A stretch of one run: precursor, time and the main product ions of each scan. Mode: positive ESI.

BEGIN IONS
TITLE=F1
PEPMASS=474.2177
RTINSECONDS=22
86.097 26
97.026 2
132.077 8
132.102 100
133.063 2
133.105 12
145.049 7
163.058 5
END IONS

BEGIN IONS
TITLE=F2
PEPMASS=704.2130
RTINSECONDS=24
145.049 4
163.060 11
325.113 5
353.091 4
362.097 24
363.099 2
365.105 100
366.108 7
END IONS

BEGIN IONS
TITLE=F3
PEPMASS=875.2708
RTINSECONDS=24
353.090 4
362.097 100
363.100 8
533.153 11
533.655 6
534.153 2
END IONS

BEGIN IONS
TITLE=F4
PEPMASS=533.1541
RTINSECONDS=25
182.034 14
191.038 43
200.044 21
261.026 10
263.059 28
272.064 34
279.039 9
281.070 21
321.050 13
332.088 7
344.087 10
353.091 56
362.095 100
363.100 8
END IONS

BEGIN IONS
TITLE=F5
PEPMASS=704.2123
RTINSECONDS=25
145.050 3
163.060 13
272.065 2
325.112 5
353.092 4
362.096 27
365.105 100
366.108 7
END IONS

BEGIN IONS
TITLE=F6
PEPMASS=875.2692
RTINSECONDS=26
353.091 3
362.096 100
363.100 9
533.153 13
533.654 5
END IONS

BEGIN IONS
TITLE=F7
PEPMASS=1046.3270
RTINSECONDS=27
163.061 6
325.115 6
343.126 4
353.093 2
362.097 100
363.096 11
364.098 3
365.105 16
533.155 46
533.656 19
534.156 9
534.660 3
END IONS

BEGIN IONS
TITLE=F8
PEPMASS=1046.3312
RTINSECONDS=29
163.060 7
325.111 7
343.125 4
362.096 100
363.098 10
365.104 19
533.155 41
533.655 19
534.154 6
END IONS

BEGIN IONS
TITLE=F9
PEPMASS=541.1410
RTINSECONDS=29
145.052 19
163.058 11
174.974 8
216.980 18
234.988 9
277.002 100
295.010 28
319.010 8
337.022 31
338.030 9
370.076 9
379.029 32
397.043 54
398.051 8
END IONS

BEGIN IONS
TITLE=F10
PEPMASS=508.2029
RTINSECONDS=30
103.053 6
120.081 100
121.082 6
127.039 5
131.048 3
138.056 2
149.060 4
163.059 4
166.086 69
167.090 6
168.063 2
182.036 2
204.088 3
365.104 13
END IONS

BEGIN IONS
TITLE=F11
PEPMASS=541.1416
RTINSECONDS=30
127.038 16
228.978 12
271.047 12
275.004 13
276.999 100
280.048 12
288.997 14
295.012 28
337.023 13
370.079 15
379.037 31
380.038 11
397.041 64
415.048 12
END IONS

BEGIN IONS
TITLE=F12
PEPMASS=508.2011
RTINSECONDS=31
104.058 4
115.038 3
120.080 100
120.122 3
121.085 8
127.040 2
131.048 4
149.060 5
163.055 3
166.085 68
167.086 5
279.042 4
337.108 2
365.108 15
END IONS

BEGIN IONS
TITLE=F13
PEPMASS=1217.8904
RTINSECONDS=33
204.086 5
325.113 17
343.121 8
360.148 10
362.097 100
363.100 12
365.106 11
366.139 12
533.154 75
533.657 31
534.159 11
704.215 5
704.714 7
876.294 9
END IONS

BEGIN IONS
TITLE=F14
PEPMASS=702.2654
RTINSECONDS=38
97.029 3
145.049 14
163.060 33
263.058 5
272.065 8
281.068 6
325.111 14
332.081 3
343.126 3
353.092 17
357.219 4
362.097 100
363.105 4
365.105 17
END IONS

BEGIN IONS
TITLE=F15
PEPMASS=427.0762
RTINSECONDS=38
161.008 8
170.998 20
185.009 8
189.008 15
201.011 16
201.048 7
207.027 8
219.018 24
237.028 8
261.031 36
272.063 14
279.037 100
321.053 7
365.106 9
END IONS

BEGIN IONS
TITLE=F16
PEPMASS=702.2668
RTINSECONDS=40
127.038 8
145.051 12
163.060 30
263.058 4
272.064 11
281.069 9
321.050 5
325.112 18
343.128 5
344.091 5
353.090 18
357.212 7
362.097 100
365.107 19
END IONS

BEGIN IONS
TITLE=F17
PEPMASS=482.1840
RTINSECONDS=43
140.068 100
159.018 11
162.039 6
182.030 7
187.004 6
201.022 6
205.021 6
207.024 11
225.033 9
241.977 8
279.046 7
283.067 6
320.989 7
365.110 19
END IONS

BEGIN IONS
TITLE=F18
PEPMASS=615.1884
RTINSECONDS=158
204.039 7
301.078 19
302.067 7
329.064 6
335.993 6
337.106 100
337.157 7
338.111 26
339.112 6
373.002 6
431.861 6
482.523 6
502.443 6
503.182 6
END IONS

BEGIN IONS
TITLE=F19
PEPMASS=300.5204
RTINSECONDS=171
112.089 7
129.110 8
130.086 15
154.123 6
155.082 20
169.132 7
172.110 7
180.075 9
197.104 100
198.102 8
202.106 11
214.131 62
216.121 11
285.202 17
END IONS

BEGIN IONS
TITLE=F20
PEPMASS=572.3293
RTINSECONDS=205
110.072 28
183.148 100
211.144 53
252.109 27
282.184 23
308.181 23
365.205 41
365.702 20
413.734 16
414.241 16
448.228 20
456.274 14
478.306 15
519.267 21
END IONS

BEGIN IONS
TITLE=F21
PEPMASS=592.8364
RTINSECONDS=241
115.088 32
120.081 47
147.111 30
171.114 44
197.105 42
214.128 55
217.135 41
226.119 100
244.163 69
268.131 32
296.173 36
339.200 46
444.242 47
582.362 40
END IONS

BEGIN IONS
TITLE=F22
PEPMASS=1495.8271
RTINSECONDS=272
291.169 48
293.188 49
303.168 26
321.181 100
322.191 18
453.243 16
501.313 20
531.319 34
552.312 24
1434.054 25
1441.284 35
1441.558 26
1441.837 25
1442.054 22
END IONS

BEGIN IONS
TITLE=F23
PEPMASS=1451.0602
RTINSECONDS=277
164.107 14
277.192 100
305.186 88
306.188 17
433.274 14
453.241 16
515.321 37
516.329 23
1437.052 29
1437.306 36
1437.563 58
1437.802 38
1438.052 28
1438.313 17
END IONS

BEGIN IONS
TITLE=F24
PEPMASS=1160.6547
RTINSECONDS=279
183.150 47
197.128 26
277.190 100
305.187 50
306.186 27
315.198 27
354.178 26
426.233 29
453.253 31
484.286 35
484.785 38
515.322 94
552.314 28
1143.646 43
END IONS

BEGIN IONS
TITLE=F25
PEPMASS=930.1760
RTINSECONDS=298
110.071 25
129.102 35
181.097 19
183.148 55
217.132 25
226.118 100
257.122 20
323.169 45
354.179 21
366.145 23
422.235 21
507.223 19
511.295 22
624.370 43
END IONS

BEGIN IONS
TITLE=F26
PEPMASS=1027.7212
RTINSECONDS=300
183.148 55
211.143 45
226.120 100
244.163 27
323.171 43
327.169 17
339.202 22
342.184 17
436.255 36
469.271 21
511.286 22
624.370 23
687.380 46
687.883 26
END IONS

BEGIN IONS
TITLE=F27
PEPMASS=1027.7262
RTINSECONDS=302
183.147 38
211.145 45
226.119 100
323.171 30
324.230 16
327.164 15
436.254 35
453.243 14
511.287 20
598.306 14
624.364 19
687.378 20
687.881 16
688.385 15
END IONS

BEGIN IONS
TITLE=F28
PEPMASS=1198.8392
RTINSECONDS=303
183.150 36
198.124 22
211.145 52
226.119 100
436.255 62
470.241 26
511.286 38
598.301 24
624.365 43
640.379 29
687.378 34
687.879 44
1059.612 25
1060.619 23
END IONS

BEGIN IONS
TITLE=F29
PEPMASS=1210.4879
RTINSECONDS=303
115.084 25
183.151 100
211.141 54
217.131 25
226.117 97
268.165 35
323.172 44
327.165 29
410.241 44
436.256 57
470.242 25
511.289 24
624.363 48
1143.646 30
END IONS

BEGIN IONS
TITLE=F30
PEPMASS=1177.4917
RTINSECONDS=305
183.148 16
198.124 16
211.145 25
226.118 100
227.120 20
323.172 16
327.165 15
341.181 39
342.183 22
436.255 28
511.287 20
598.302 13
624.373 13
905.484 15
END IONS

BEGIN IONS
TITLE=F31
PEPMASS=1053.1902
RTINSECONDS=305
169.134 17
183.149 39
197.129 23
211.144 45
226.116 100
227.122 18
233.123 23
282.176 23
339.202 18
354.175 31
436.257 29
453.245 20
511.278 24
624.376 25
END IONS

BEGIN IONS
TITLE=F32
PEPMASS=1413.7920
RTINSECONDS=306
198.124 20
211.144 16
226.119 100
227.121 14
309.180 33
323.172 18
341.182 70
342.185 14
354.177 27
453.246 26
511.289 13
552.316 19
1245.656 15
1246.659 12
END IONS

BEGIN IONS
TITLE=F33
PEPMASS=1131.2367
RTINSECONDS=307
169.134 31
183.148 55
211.143 52
226.120 100
268.127 20
280.167 24
309.181 53
323.169 28
354.178 27
436.261 27
453.246 46
572.328 34
598.308 20
862.471 25
END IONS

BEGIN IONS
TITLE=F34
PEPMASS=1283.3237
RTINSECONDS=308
183.149 28
198.123 30
211.144 31
226.118 100
226.152 18
323.169 30
327.166 23
339.203 21
436.256 62
470.251 17
511.284 24
598.302 19
624.375 27
640.376 21
END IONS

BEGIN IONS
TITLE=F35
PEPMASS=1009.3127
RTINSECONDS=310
183.148 42
198.125 24
211.144 29
217.135 16
226.119 100
260.106 16
323.169 14
327.168 19
340.159 13
354.177 27
436.255 26
453.243 18
511.288 18
624.373 22
END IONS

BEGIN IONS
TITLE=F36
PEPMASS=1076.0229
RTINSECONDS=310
110.074 20
183.148 66
198.124 30
211.143 47
226.118 100
226.157 25
245.132 20
323.170 32
327.170 23
436.254 38
470.243 26
511.289 20
624.371 33
862.477 20
END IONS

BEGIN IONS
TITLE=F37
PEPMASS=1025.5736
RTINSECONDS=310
183.148 37
198.125 28
211.143 32
226.119 100
268.129 36
286.142 28
323.169 40
354.180 23
381.215 31
436.251 24
453.242 25
507.224 22
624.371 28
946.540 20
END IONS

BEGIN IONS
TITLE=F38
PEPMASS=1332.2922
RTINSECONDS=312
183.149 46
198.123 44
211.145 50
226.120 88
268.129 68
286.140 92
323.175 62
327.164 50
371.225 52
381.213 100
399.222 70
436.254 73
507.222 41
598.302 52
END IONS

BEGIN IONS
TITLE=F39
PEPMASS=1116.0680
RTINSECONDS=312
183.149 65
211.144 38
226.118 100
233.128 30
286.141 35
354.175 21
381.210 32
436.254 33
453.245 28
470.239 37
511.283 21
533.315 24
624.365 32
663.412 22
END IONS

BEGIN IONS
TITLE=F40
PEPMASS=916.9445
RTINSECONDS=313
183.149 48
197.127 17
198.123 20
211.143 34
226.118 100
226.154 16
323.171 25
327.168 16
354.176 36
436.251 22
453.245 17
511.288 20
624.374 22
640.371 20
END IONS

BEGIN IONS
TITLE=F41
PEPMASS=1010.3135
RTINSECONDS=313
115.085 18
169.099 18
183.148 58
198.123 18
211.144 62
226.118 100
268.131 24
286.140 19
324.172 20
339.202 23
436.258 19
470.246 19
511.291 23
624.372 33
END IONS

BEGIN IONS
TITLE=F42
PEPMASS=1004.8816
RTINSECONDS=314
110.070 24
183.149 39
198.127 20
211.143 45
226.118 100
226.158 21
227.121 27
286.138 24
323.170 35
354.178 36
399.224 19
436.253 24
511.288 21
533.307 20
END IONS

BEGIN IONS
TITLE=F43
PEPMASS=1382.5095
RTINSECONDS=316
183.151 34
226.120 35
268.165 60
318.149 30
367.235 36
410.236 64
549.333 31
566.323 30
578.303 45
736.364 39
1167.607 31
1363.731 100
1364.723 58
1365.726 39
END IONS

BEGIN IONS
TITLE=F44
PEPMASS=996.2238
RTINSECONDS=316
110.071 18
183.149 47
211.143 52
226.118 100
268.128 33
286.142 33
323.171 24
354.174 30
381.214 25
436.257 21
453.248 19
511.287 35
624.368 33
697.369 25
END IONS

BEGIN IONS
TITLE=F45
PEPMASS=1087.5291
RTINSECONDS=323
183.149 31
211.145 39
217.132 21
226.119 100
245.132 22
268.127 48
286.140 24
354.178 23
381.213 26
399.226 27
436.257 31
511.292 22
624.377 20
625.386 20
END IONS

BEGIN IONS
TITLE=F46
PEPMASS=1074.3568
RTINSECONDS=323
120.079 14
183.148 34
198.124 22
211.142 45
212.143 17
226.118 100
227.120 26
323.168 14
354.172 19
436.249 18
436.291 14
453.240 17
507.213 16
566.328 18
END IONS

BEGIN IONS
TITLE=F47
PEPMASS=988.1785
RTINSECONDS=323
110.070 22
115.085 25
169.135 24
183.148 47
211.142 49
226.119 100
227.122 31
243.145 19
323.173 45
354.177 28
511.287 20
598.298 27
624.377 24
697.372 21
END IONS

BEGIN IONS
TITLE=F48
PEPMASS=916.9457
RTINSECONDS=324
169.133 14
183.149 31
197.129 14
198.122 20
211.147 20
217.135 16
226.117 100
233.135 14
245.129 15
323.168 24
436.260 19
453.246 20
624.372 25
697.359 14
END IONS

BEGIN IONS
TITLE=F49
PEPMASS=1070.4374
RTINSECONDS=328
183.149 58
197.126 23
211.144 59
226.118 100
233.131 17
257.129 25
282.185 23
323.169 48
327.165 22
342.191 17
354.175 23
436.257 37
584.336 18
624.366 32
END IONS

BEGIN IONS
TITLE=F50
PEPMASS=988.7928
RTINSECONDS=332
129.105 25
183.148 25
198.125 18
226.119 100
227.120 18
323.174 22
325.188 16
339.196 21
354.176 17
436.251 18
511.288 20
624.370 17
640.388 20
697.365 17
END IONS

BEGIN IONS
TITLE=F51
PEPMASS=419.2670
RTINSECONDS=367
137.933 5
185.008 5
201.048 4
211.101 15
229.111 15
229.176 5
238.038 5
247.028 4
247.122 96
265.134 100
266.133 16
283.143 8
319.189 6
357.089 6
END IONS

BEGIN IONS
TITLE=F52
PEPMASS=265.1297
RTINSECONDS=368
110.994 6
118.972 6
127.006 7
143.878 6
161.014 7
169.007 6
187.064 7
190.996 8
202.929 6
229.116 45
243.011 6
247.120 83
248.124 13
265.133 100
END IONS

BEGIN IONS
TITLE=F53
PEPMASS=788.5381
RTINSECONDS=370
96.091 9
155.006 8
184.073 100
218.076 9
220.932 8
337.178 8
337.268 13
341.307 10
403.214 8
494.926 10
601.529 16
603.533 45
604.543 15
605.565 13
END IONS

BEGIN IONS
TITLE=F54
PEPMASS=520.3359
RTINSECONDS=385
104.105 16
146.980 16
150.065 8
184.071 100
185.083 12
245.055 8
301.001 9
313.269 22
337.277 10
459.203 8
459.239 9
460.243 15
518.331 14
520.340 14
END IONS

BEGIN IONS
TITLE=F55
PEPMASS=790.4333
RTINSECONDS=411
184.072 100
185.075 17
276.071 8
350.268 7
430.995 7
466.342 9
544.350 36
545.348 10
574.352 9
603.536 34
604.533 12
605.551 13
606.558 11
788.587 5
END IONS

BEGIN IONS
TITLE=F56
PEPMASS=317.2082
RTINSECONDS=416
105.034 9
148.960 8
149.059 26
167.020 10
176.988 7
183.003 10
239.140 12
257.142 18
275.154 100
276.151 15
281.146 9
293.167 66
294.168 8
311.172 11
END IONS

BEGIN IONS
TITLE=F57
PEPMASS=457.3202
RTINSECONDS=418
239.131 9
257.142 22
275.153 100
276.157 13
277.184 7
293.163 55
294.167 3
311.172 8
353.194 2
END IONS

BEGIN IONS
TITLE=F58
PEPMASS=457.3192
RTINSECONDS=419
112.114 3
239.132 12
257.144 19
258.146 3
275.153 100
276.160 7
277.185 5
293.163 38
294.165 5
317.180 2
336.963 2
353.214 3
375.095 3
419.271 3
END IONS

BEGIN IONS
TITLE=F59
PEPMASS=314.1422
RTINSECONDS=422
149.059 43
176.990 8
178.014 6
230.069 6
239.128 8
251.075 10
254.010 7
257.139 16
270.246 6
271.095 13
275.151 100
276.144 7
293.168 28
294.168 15
END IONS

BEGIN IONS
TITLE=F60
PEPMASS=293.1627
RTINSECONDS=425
162.991 7
174.121 7
179.109 7
187.076 7
190.015 7
194.911 10
195.075 7
205.078 7
239.136 28
257.145 14
258.148 17
275.154 100
276.158 17
293.163 31
END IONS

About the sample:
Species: Homo sapiens
Acquired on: maXis
Extract: methanol-water (4:1)
Method: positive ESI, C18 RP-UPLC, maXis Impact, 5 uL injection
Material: breast milk
Clinical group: healthy
MassIVE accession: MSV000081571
